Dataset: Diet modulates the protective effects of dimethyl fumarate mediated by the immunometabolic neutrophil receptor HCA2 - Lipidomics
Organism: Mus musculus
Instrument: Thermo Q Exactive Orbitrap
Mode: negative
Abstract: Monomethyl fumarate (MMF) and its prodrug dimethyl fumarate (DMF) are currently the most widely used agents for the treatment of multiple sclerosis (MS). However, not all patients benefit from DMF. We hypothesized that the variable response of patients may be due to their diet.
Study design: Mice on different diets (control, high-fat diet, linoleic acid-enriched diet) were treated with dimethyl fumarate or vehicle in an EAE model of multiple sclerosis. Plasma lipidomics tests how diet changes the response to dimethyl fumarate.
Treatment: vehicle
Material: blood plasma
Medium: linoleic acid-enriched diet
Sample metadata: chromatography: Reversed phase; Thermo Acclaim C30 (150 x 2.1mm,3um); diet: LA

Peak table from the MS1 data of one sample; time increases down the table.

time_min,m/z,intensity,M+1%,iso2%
21.97,1765.949,5.3e4,-,-
22.11,632.926,6.9e4,-,-
22.11,442.895,5.7e4,-,-
22.11,378.154,5.3e4,-,-
22.11,826.586,4.2e4,61,-
22.16,741.866,1.0e5,-,-
22.16,784.832,9.1e4,-,-
22.16,565.127,8.4e4,28,-
22.16,698.875,8.2e4,-,-
22.16,633.115,7.4e4,-,-
22.16,524.899,7.0e4,-,-
22.16,905.066,6.9e4,-,-
22.16,704.819,6.5e4,-,-
22.16,1068.798,6.5e4,-,-
22.16,700.914,5.6e4,28,-
22.16,780.879,5.3e4,-,-
22.16,311.202,5.2e4,-,-
22.16,768.902,5.0e4,35,-
22.16,1013.817,4.5e4,-,-
22.16,755.882,4.3e4,-,-
22.16,866.837,4.3e4,-,-
22.21,986.796,1.2e5,-,-
22.21,1000.813,8.7e4,26,-
22.21,1054.783,7.8e4,-,-
22.21,766.862,7.6e4,38,-
22.21,701.103,7.4e4,32,-
22.21,877.841,7.2e4,55,-
22.21,837.078,7.1e4,29,-
22.21,861.858,6.9e4,-,-
22.21,902.839,4.7e4,-,-
22.21,904.878,4.6e4,39,-
22.21,908.783,4.4e4,-,-
22.26,769.091,6.9e4,33,-
22.26,429.152,6.1e4,23,-
22.26,772.807,5.5e4,-,-
22.26,970.828,4.4e4,-,-
22.26,782.915,4.3e4,-,-
22.30,714.847,3.1e5,-,-
22.30,578.871,3.1e5,12,31
22.30,646.859,3.0e5,11,36
22.30,782.834,2.9e5,13,-
22.30,510.883,2.1e5,8,31
22.30,316.948,1.4e5,-,-
22.30,728.862,1.3e5,14,36
22.30,864.838,1.3e5,22,-
22.30,660.875,1.3e5,-,-
22.30,605.890,1.2e5,19,-
22.30,932.826,1.2e5,21,36
22.30,673.878,1.2e5,23,-
22.30,592.887,1.1e5,-,-
22.30,716.844,1.0e5,-,-
22.30,537.902,9.9e4,-,-
22.30,497.140,8.4e4,18,-
22.30,630.888,7.2e4,-,-
22.30,834.850,6.6e4,-,-
22.30,603.918,6.0e4,-,-
22.30,636.831,5.8e4,-,-
22.30,840.794,5.5e4,-,-
22.30,712.892,4.9e4,-,-
22.30,568.842,4.9e4,-,-
22.30,850.904,4.8e4,-,-
22.30,662.872,4.3e4,-,-
22.35,850.822,2.2e5,16,31
22.35,918.810,2.0e5,-,-
22.35,796.850,1.5e5,16,34
22.35,809.853,8.2e4,44,-
22.35,973.055,7.0e4,33,-
22.35,564.938,6.5e4,-,-
22.35,920.806,6.1e4,-,-
22.35,929.845,6.0e4,-,-
22.35,1136.787,5.9e4,27,-
22.35,619.906,5.1e4,-,-
22.35,988.793,4.9e4,-,-
22.35,836.891,4.9e4,38,-
22.35,687.894,4.8e4,-,-
22.35,1041.042,4.5e4,-,-
22.35,848.867,4.5e4,-,-
22.35,731.837,4.4e4,-,-
22.35,823.870,4.3e4,-,-
22.35,891.860,4.3e4,-,-
22.40,945.828,5.9e4,74,-
22.40,1122.769,5.9e4,34,-
22.50,844.587,5.7e4,52,38
22.53,816.555,4.2e4,-,-
22.71,678.396,6.5e4,-,-
22.71,788.524,5.6e4,-,-
22.71,872.619,5.4e4,62,36
22.82,459.328,7.0e4,-,-
22.84,690.883,5.4e4,-,-
23.30,676.399,1.9e5,46,-
23.30,704.430,1.5e5,54,-
23.30,648.367,1.3e5,45,39
23.30,732.462,1.2e5,46,40
23.30,714.459,1.1e5,-,-
23.30,666.370,8.7e4,45,64
23.30,687.431,6.9e4,-,-
23.30,638.338,5.5e4,-,-
23.30,900.650,4.7e4,-,-
23.30,696.399,4.6e4,-,-
23.30,659.400,4.2e4,-,-
23.88,794.864,4.7e4,-,-
24.10,826.858,4.4e4,-,-
24.41,548.943,5.7e4,-,-
24.49,731.885,4.4e4,-,-
24.66,962.834,4.7e4,-,-
24.68,1165.959,4.3e4,-,-
24.68,1249.050,4.2e4,-,-
24.77,1204.774,4.8e4,-,-
24.87,1192.989,5.5e4,-,-
24.89,799.872,4.4e4,-,-
24.96,1164.959,5.0e4,-,-
25.01,998.822,4.9e4,-,-
25.01,1193.992,4.3e4,-,-
25.04,1221.019,4.3e4,-,-
25.55,1065.815,4.3e4,-,-
25.69,1222.022,4.6e4,-,-
25.78,1154.930,4.7e4,-,-
25.83,1136.926,4.5e4,-,-
26.52,684.918,8.7e4,-,-
27.77,789.526,4.2e4,-,-
27.81,704.429,1.8e5,-,-
27.81,714.458,1.7e5,-,-
27.81,677.400,1.0e5,-,-
27.81,760.491,9.9e4,-,-
27.84,816.554,5.8e4,-,-
27.84,728.510,5.6e4,-,-
27.84,672.412,4.6e4,-,-
28.77,702.877,4.2e4,-,-
28.86,648.366,1.7e5,-,-
28.86,1665.956,1.2e5,-,-
28.86,1565.963,1.2e5,-,-
28.86,1465.969,8.7e4,-,-
28.86,428.070,7.2e4,-,-
28.86,706.427,7.2e4,-,-
28.86,728.474,4.2e4,-,-
28.92,1190.757,4.8e4,-,-
31.31,566.901,5.1e4,-,-
32.58,742.489,1.3e5,-,-
32.91,690.449,5.2e4,-,-
32.93,733.463,6.4e4,-,-
33.56,700.478,8.2e4,-,-
33.67,678.395,9.0e4,-,-
33.67,694.400,5.6e4,-,-
33.67,722.431,4.4e4,-,-
33.94,756.541,4.4e4,-,-
33.94,701.481,4.2e4,-,-
33.96,770.520,9.9e4,-,-
34.27,705.432,8.9e4,-,-
34.27,700.442,5.6e4,-,-
34.32,638.337,5.1e4,-,-
34.34,761.494,4.9e4,-,-
35.75,686.426,2.3e5,45,-
35.75,798.552,7.1e4,-,-
35.75,826.584,5.5e4,-,-
35.75,638.822,4.9e4,-,-
35.75,844.585,4.2e4,-,-
35.77,676.397,2.4e5,-,-
35.77,788.523,7.0e4,-,-
35.77,657.867,5.4e4,-,-
35.77,668.366,5.0e4,-,-
35.77,762.490,4.7e4,-,-
35.77,718.481,4.3e4,-,-
36.06,589.880,4.2e4,-,-
36.09,438.099,9.5e4,-,-
36.09,854.615,5.4e4,-,-
36.13,732.460,1.2e5,-,-
36.13,650.363,5.7e4,-,-
36.42,679.397,4.6e4,-,-
36.42,793.840,4.2e4,-,-
36.45,715.461,8.1e4,32,-
36.45,649.369,6.9e4,-,-
36.45,672.446,4.8e4,-,-
36.47,666.369,7.0e4,-,-
36.47,734.458,5.3e4,-,-
36.59,624.805,5.0e4,-,-
36.61,434.857,8.9e4,-,-
36.61,585.866,8.5e4,-,-
36.69,847.814,7.2e4,-,-
36.69,711.840,7.1e4,-,-
36.69,507.876,4.7e4,-,-
36.69,503.882,4.3e4,-,-
36.72,928.836,8.9e5,14,-
36.72,996.823,7.5e5,19,9
36.72,1064.810,6.5e5,17,-
36.72,738.889,6.4e5,12,5
36.72,602.914,6.4e5,-,-
36.72,670.902,6.3e5,9,-
36.72,806.877,6.1e5,16,4
36.72,874.864,5.5e5,11,-
36.72,942.852,5.0e5,19,-
36.72,534.926,4.6e5,9,-
36.72,1132.798,4.5e5,30,-
36.72,1010.839,4.4e5,12,-
36.72,452.923,3.9e5,9,-
36.72,1078.827,3.7e5,16,-
36.72,1146.815,3.4e5,25,-
36.72,1200.786,3.1e5,36,-
36.72,1214.802,3.1e5,26,-
36.72,1268.771,2.8e5,32,-
36.72,1282.788,2.5e5,17,-
